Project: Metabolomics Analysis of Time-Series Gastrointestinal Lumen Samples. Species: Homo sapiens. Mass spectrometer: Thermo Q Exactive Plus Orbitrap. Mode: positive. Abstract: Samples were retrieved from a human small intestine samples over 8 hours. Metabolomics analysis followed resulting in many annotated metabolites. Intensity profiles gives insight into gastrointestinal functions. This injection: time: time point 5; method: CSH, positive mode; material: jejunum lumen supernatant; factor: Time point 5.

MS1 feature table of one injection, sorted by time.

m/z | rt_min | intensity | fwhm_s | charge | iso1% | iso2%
159.0271 | 4.93 | 1.3e5 | 13 | - | - | -
811.5936 | 4.93 | 1.3e5 | 5 | - | - | -
450.3593 | 4.93 | 1.2e5 | 8 | - | - | -
729.5930 | 4.94 | 2.8e5 | 4 | 1 | 47 | -
278.8944 | 4.94 | 2.0e5 | 5 | - | - | -
794.5731 | 4.94 | 5.4e5 | 4 | 1 | 42 | -
280.2645 | 4.94 | 5.3e5 | 38 | 1 | 24 | -
551.5057 | 4.94 | 3.1e5 | 3 | 1 | 41 | -
740.5491 | 4.94 | 2.0e5 | 3 | - | - | -
352.8992 | 4.94 | 1.8e5 | 5 | - | - | -
140.0687 | 4.94 | 1.8e5 | 4 | - | - | -
488.8746 | 4.94 | 1.3e5 | 3 | - | - | -
196.2197 | 4.94 | 1.0e5 | 9 | - | - | -
880.5955 | 4.95 | 5.5e5 | 3 | 1 | 64 | -
735.5661 | 4.95 | 4.6e5 | 6 | - | - | -
885.5506 | 4.95 | 3.7e5 | 2 | 1 | 33 | -
854.5715 | 4.95 | 3.3e5 | 2 | 1 | 41 | -
279.1601 | 4.95 | 2.9e5 | 7 | - | - | -
863.5681 | 4.95 | 2.9e5 | 3 | 1 | 49 | -
343.3331 | 4.95 | 2.8e5 | 17 | - | - | -
150.0272 | 4.95 | 2.3e5 | 7 | - | - | -
225.2101 | 4.95 | 2.1e5 | 6 | - | - | -
494.4132 | 4.95 | 1.9e5 | 4 | - | - | -
420.8866 | 4.95 | 1.7e5 | 6 | - | - | -
760.5961 | 4.95 | 1.7e5 | 5 | - | - | -
178.1233 | 4.95 | 1.5e5 | 4 | - | - | -
540.8914 | 4.95 | 1.5e5 | 5 | - | - | -
294.2441 | 4.95 | 1.4e5 | 7 | - | - | -
466.8870 | 4.95 | 1.4e5 | 3 | - | - | -
217.1056 | 4.95 | 1.3e5 | 5 | - | - | -
211.1943 | 4.95 | 1.2e5 | 3 | - | - | -
346.8822 | 4.95 | 1.2e5 | 6 | - | - | -
386.3802 | 4.95 | 1.2e5 | 2 | - | - | -
448.3520 | 4.95 | 1.2e5 | 6 | - | - | -
598.8505 | 4.95 | 1.1e5 | 3 | - | - | -
198.1775 | 4.96 | 3.1e5 | 19 | - | - | -
424.8985 | 4.96 | 1.5e5 | 6 | - | - | -
534.8748 | 4.96 | 1.2e5 | 5 | - | - | -
398.8992 | 4.96 | 9.8e4 | 3 | - | - | -
472.9039 | 4.97 | 1.8e5 | 5 | - | - | -
